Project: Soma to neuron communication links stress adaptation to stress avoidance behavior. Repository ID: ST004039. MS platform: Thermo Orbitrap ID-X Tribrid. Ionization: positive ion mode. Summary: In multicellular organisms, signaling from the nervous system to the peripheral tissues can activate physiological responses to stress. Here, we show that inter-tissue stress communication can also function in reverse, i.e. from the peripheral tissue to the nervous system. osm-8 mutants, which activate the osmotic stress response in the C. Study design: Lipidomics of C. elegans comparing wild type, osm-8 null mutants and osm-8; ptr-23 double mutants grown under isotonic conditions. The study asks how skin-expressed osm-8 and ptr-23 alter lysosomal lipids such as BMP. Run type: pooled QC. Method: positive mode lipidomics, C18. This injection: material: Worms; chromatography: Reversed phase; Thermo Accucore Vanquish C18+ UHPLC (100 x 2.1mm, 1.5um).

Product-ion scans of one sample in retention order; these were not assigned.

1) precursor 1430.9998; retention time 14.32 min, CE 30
627.5330 100
573.2806 73
432.7982 71

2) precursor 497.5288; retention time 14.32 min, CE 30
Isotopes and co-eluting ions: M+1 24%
97.1010 100
241.0982 52
69.0699 51
246.7560 48
62.9010 48

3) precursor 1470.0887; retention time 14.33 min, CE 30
577.5132 100
611.5406 96
578.5306 93
1443.1064 49
1019.9456 40

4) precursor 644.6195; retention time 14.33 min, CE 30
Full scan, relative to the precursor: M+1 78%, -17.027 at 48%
133.0861 100
89.0597 87
113.0598 86
97.1007 55
99.0507 45
177.1121 44
567.3130 38
71.0850 38
544.9337 37
156.9153 37
109.9448 33

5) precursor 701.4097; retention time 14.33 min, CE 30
701.4141 100
404.4844 61
277.7088 56
192.1738 54

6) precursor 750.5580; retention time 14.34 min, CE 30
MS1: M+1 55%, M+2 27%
88.1120 100
184.0732 3

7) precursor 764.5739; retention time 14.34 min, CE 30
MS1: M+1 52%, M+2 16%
102.1276 100

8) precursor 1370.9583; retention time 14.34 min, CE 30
663.4533 100
607.3898 99
551.3292 81
495.2661 44
439.2068 6
608.4014 6
664.4554 5
600.1721 4
208.8920 4
687.2511 4
377.1192 4
362.7706 3

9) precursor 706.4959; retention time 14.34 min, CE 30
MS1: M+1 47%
551.3283 100
495.2655 98
607.3907 83
663.4540 33
439.2042 15
552.3324 6
496.2702 5
608.3957 5

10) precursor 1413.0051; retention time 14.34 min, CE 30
289.8776 100
228.5304 99
221.9446 98
186.9349 86
370.5489 84

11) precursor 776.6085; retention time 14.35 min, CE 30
184.0734 100
185.0766 14

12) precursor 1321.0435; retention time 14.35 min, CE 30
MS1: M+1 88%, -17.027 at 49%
607.3932 100
551.3302 89
663.4568 58
495.2674 38

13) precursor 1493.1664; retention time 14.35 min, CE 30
184.0731 100
775.6263 5
185.0770 4

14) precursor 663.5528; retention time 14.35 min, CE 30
495.2655 100
551.3282 60
439.2031 25
607.3909 24
663.5539 11
496.2690 10
552.3312 7
383.1408 4
608.3939 3

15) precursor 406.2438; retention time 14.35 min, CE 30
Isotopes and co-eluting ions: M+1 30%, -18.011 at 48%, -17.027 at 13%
88.1121 100
80.0993 99
249.2795 98
325.1506 91

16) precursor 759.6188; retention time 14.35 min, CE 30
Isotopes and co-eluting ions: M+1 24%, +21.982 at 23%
184.0732 100
591.5341 37
250.2518 11
170.0577 9
185.0766 8
561.5410 7
249.0124 7
81.0697 6
251.2558 6
82.0959 5
95.0855 5
186.0773 5
428.7726 4

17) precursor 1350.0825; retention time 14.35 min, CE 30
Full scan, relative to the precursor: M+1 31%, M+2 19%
686.4398 100
687.4408 58
685.4392 42
1225.6819 21
485.3627 19
429.2166 19
280.8304 19
480.0472 17
852.4594 17
342.9129 16
573.1473 16
141.9909 16
305.3427 15

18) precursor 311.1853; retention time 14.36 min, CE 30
270.6655 100
154.9387 95
100.7059 94
115.8262 92
123.0803 83
70.7025 82
74.4582 75

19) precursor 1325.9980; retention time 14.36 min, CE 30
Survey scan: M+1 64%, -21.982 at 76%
685.4365 100
686.4388 91
664.5580 54
663.5550 52
495.2669 10
552.3268 7
496.2719 7
551.3325 6
687.4420 6
457.6866 5
190.1060 5
440.2186 5
415.0258 4

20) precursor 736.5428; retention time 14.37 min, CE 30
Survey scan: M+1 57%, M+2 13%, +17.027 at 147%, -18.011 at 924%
185.1290 100
100.8238 76
129.9119 71

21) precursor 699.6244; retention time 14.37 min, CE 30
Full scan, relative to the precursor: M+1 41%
546.3144 100
545.9075 100
539.1008 97
622.9561 95
188.8775 92
349.3546 87
179.1865 86
137.8551 85

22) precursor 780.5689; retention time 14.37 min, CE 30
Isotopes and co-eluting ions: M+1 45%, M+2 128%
118.1224 100
140.0684 9
184.0733 6

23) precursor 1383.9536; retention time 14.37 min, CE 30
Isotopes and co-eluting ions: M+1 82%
894.5869 100
953.5404 85

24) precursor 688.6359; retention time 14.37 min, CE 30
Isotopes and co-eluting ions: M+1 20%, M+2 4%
133.0860 100
325.2714 71
113.0597 66
89.0596 50
83.0495 43

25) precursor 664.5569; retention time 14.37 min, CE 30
496.2692 100
552.3315 67
664.5615 55
495.2658 44
608.3940 32
440.2068 23
551.3290 17
439.2031 15
497.2731 6
553.3316 4
607.3871 4
384.1440 4
383.1417 3

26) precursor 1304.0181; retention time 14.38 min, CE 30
663.5593 100
551.3279 31
495.2660 25
607.3918 23
664.5643 6

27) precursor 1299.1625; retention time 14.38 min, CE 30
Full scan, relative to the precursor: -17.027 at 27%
173.0807 100
146.7354 7
364.4533 6
515.7447 6

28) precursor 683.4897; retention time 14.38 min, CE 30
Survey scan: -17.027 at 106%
377.1386 100
326.8336 81
464.8358 79
353.7440 75

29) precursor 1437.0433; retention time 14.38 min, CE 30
577.5197 100
796.5818 75
613.5184 67
737.5122 56
578.5265 54
184.0736 27
738.5524 20
185.0993 19
1342.4882 19
398.2939 18

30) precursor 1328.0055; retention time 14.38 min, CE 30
686.4363 100
685.4354 74
687.4385 48
664.5603 44
663.5596 41
283.9676 19
339.1500 19
586.5945 17
479.0500 17

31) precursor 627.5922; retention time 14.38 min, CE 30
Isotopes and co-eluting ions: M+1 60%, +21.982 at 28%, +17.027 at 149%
233.0263 100
111.1175 98
398.7693 98
308.0807 92
487.8252 90
211.0583 87
270.3315 86
238.0348 79

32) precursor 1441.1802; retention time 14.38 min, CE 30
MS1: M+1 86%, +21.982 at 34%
184.0730 100
1434.3564 12
294.6517 11
300.9529 10
153.6812 10

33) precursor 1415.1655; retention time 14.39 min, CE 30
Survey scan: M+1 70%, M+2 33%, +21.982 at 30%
184.0727 100
774.5976 22
736.0984 17
596.9262 14

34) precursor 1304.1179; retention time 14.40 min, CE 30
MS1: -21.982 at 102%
663.5574 100
551.3286 20
495.2667 17
664.5582 13
607.3888 13

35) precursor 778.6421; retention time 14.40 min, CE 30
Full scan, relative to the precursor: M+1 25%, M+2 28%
184.0734 100
185.0769 36
186.0776 26
86.0962 5
187.0806 3

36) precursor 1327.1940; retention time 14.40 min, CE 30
686.4374 100
685.4355 87
663.5560 52
664.5573 52
630.2690 15
916.7091 13
634.0007 12
609.5385 12

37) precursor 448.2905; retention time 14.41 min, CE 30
88.1120 100
59.0610 28
337.2993 27
256.3007 26

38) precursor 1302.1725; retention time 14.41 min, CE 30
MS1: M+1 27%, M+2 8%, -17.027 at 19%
173.0810 100
671.7041 76
136.3334 69

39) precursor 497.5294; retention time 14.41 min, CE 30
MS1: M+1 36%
73.2535 100
311.1373 100
438.0766 98
146.3188 88
140.0553 87

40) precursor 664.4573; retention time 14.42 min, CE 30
496.2695 100
552.3320 68
495.2663 50
608.3942 28
551.3279 22
440.2063 22
439.2034 18
607.3984 5
383.1432 5
604.5406 4
553.3431 4
497.2751 4
384.1457 3
603.5336 3

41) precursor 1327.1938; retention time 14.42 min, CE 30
686.4462 100
685.4315 70
687.4380 67
663.5566 49
664.5537 48

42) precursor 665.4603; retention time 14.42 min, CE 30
496.2697 100
497.2716 85
553.3352 63
552.3327 46
440.2069 29
609.3998 28
495.2652 21
441.2117 18
608.4010 14
496.3549 9
73.9512 8
551.3320 7
439.2065 7
605.5470 6

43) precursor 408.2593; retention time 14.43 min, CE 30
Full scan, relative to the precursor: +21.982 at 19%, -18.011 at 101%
145.5934 100
51.5515 98
146.7620 94
66.6569 85
75.0307 81

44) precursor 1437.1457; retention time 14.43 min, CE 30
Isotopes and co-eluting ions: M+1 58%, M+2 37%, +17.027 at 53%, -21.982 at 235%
796.5892 100
613.5176 66
737.5151 58
1327.1411 57
1365.9640 51

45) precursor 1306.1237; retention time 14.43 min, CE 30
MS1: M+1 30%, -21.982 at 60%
665.5594 100
664.5582 58
228.3152 37
148.7540 37
293.9502 37

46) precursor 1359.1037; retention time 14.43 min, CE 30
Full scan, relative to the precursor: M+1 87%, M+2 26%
577.5223 100
1198.2078 54
239.7820 49
161.1223 48

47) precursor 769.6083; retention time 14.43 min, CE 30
629.5529 100
184.0738 32
570.5479 31
628.5413 23
81.0700 14
95.0862 11
316.1800 9
103.0933 9
83.0860 9
562.3772 8
373.7278 8

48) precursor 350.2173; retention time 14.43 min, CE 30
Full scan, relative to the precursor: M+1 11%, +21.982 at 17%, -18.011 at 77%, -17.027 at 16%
171.5839 100
71.2636 90
94.2785 82
56.6328 81
115.0850 79
173.2411 78
75.5600 77
62.5709 76

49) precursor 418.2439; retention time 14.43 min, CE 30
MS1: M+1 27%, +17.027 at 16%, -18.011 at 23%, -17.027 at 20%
88.1121 100
74.0965 53
99.0446 49
215.9141 40
406.3749 40
368.7574 40

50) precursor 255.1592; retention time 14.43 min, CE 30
123.0802 100
51.9972 91
111.0442 84
140.1291 75
99.0637 72

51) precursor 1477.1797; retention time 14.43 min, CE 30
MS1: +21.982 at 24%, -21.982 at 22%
184.0728 100
307.1833 53
1430.1084 50
1273.0358 49
183.0907 43
439.2921 41

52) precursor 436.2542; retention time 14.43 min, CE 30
149.0231 100
167.0338 19
88.1127 19
101.1227 16
277.2436 16

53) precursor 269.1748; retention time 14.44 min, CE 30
123.0805 100
57.7382 96
56.9884 95
71.2151 93
73.5540 93
129.6953 80
68.7464 78
93.0702 78

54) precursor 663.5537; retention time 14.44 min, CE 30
495.2657 100
663.5620 85
551.3284 58
439.2037 26
607.3911 23
496.2680 9
552.3309 6
383.1400 4
603.5330 4

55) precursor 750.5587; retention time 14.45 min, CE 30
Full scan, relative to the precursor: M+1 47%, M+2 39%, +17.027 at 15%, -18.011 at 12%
88.1119 100
184.0732 5

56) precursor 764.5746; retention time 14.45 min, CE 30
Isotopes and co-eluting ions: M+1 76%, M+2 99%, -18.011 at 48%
102.1276 100
184.0737 6

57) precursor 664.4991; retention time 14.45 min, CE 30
496.2690 100
552.3315 69
495.2657 52
608.3943 31
440.2070 24
551.3289 19
439.2029 18
607.3941 4
604.5410 4

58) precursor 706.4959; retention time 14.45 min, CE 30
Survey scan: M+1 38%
565.5168 100
495.2632 65
551.3316 65
607.3901 51
663.4496 22
439.2063 13
90.0435 11
376.8366 10
161.8370 9
262.8139 9

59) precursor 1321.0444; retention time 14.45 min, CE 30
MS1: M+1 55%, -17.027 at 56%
503.2786 100
1105.9164 95
520.3286 78
205.0997 73

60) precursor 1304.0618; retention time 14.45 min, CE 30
663.5625 100
551.3331 14
495.2683 11
999.8208 7
605.6849 6
601.1857 6

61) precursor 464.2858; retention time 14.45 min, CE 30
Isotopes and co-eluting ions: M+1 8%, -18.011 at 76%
74.0965 100
88.1116 82
99.0441 62
223.7869 55

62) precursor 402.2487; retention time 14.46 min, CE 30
88.1120 100
102.1275 70
51.1668 41
59.0600 38

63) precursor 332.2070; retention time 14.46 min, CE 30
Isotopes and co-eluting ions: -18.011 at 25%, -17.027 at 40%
88.1118 100
57.5413 49
88.3928 49
91.4495 45
116.9753 43

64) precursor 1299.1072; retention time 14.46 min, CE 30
173.0822 100
344.7756 69
685.7844 59
243.2051 54
841.8948 50

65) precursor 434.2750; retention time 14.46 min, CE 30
97.1013 100
71.0855 98
88.1121 92
57.0699 76
69.0699 55
83.0852 54
111.1171 52
59.0602 41
385.7104 40
267.7932 36

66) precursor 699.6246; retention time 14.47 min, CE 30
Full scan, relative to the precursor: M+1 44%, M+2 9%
123.1168 100
202.1079 90
184.0738 88
97.0653 77
485.2825 74
546.3027 71
88.1128 68
81.0693 68
385.1727 59

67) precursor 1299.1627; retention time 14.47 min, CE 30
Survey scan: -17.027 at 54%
721.3226 100
992.8507 82
1034.5608 79
579.9105 72

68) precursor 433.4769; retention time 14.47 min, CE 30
59.0604 100
97.1011 99
57.0699 82
71.0858 67
83.0855 67
88.1119 62
111.1164 48
66.9457 48
227.1019 40
123.0472 38
220.9353 37

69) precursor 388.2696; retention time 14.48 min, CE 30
88.1118 100
84.2474 18
113.0590 18
91.2666 17
101.4498 17
204.0642 17
141.5377 16

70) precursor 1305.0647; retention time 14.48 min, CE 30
664.5587 100
663.5476 74
687.2244 55
184.0751 52
213.1935 47
1258.2805 45

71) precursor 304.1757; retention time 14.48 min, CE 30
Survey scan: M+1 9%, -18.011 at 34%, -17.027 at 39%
86.8808 100
80.0954 96
63.0343 94
135.9442 87

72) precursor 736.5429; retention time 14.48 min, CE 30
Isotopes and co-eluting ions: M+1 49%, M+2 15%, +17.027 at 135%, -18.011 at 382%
164.0090 100
693.4904 76
348.6929 56
146.9819 54
202.7719 52
135.8380 52
604.3296 49

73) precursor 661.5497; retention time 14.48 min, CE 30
340.2922 100
179.4111 73
166.6089 70
341.2949 69
143.5518 63

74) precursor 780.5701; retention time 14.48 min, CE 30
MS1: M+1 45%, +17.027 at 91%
118.1223 100
184.0735 21
183.8506 8
108.9508 7

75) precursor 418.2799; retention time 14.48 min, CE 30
88.1121 100
99.0443 54
59.0602 51
101.0608 43

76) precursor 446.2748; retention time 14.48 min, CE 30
88.1119 100
52.5380 28
68.1736 28
59.0605 24
74.5916 24
57.3810 23
134.4501 23
208.7508 23
151.3859 22

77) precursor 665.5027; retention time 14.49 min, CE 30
496.2681 100
497.2721 94
553.3356 85
665.4943 73
552.3348 50
440.2073 45
609.4004 43
441.2119 22
495.2689 19
384.1464 13
155.1021 11

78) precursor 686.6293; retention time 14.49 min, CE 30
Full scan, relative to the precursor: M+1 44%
113.0599 100
85.9761 85
173.0812 76
300.1060 75
204.8273 75
513.6517 70
551.6034 68
426.8717 64
456.3054 60

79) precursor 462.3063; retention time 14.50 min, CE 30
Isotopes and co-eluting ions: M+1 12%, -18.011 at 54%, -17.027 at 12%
88.1122 100
59.0602 95
102.1280 71
104.0985 60
97.0648 54
70.0996 54
113.0592 53

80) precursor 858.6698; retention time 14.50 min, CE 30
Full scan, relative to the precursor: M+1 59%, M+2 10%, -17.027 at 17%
184.0732 100
675.5317 10
800.6163 8
146.9821 4
799.5256 4
468.7847 3

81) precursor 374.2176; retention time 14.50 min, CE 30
88.1122 100
55.2855 66
234.8553 58
89.6969 57
74.0965 56
73.7216 45

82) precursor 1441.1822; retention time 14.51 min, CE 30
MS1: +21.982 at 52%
337.2761 100
205.1318 67
436.2249 62

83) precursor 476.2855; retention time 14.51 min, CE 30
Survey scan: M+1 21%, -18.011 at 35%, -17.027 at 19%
88.1118 100
74.0965 58
59.0604 55
333.6693 41
344.3530 37

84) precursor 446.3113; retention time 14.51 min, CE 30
88.1122 100
177.1014 38
203.9869 38
128.1301 36
215.7535 33

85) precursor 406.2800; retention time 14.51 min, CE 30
88.1121 100
216.2020 63
263.2847 51
58.9003 51

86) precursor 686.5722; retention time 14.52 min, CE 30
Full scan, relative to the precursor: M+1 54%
113.0591 100
358.4206 73
74.0968 66

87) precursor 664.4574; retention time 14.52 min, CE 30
496.2693 100
552.3313 60
495.2656 52
608.3942 27
551.3278 22
440.2054 20
439.2030 19
384.1464 4
607.3884 4
383.1379 3
497.2775 3

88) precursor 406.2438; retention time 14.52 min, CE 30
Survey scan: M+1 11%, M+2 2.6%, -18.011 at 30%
88.1123 100
51.9730 58

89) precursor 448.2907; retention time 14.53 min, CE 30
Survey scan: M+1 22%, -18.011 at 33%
88.1121 100
377.2023 23
247.0467 21
111.3094 20
316.5137 20
58.5157 19
101.1659 18

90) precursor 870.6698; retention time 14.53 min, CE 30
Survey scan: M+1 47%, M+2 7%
184.0733 100
812.6189 9
361.5044 5
516.7434 5

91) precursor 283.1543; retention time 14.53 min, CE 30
264.6666 100
70.7889 94
52.0599 94
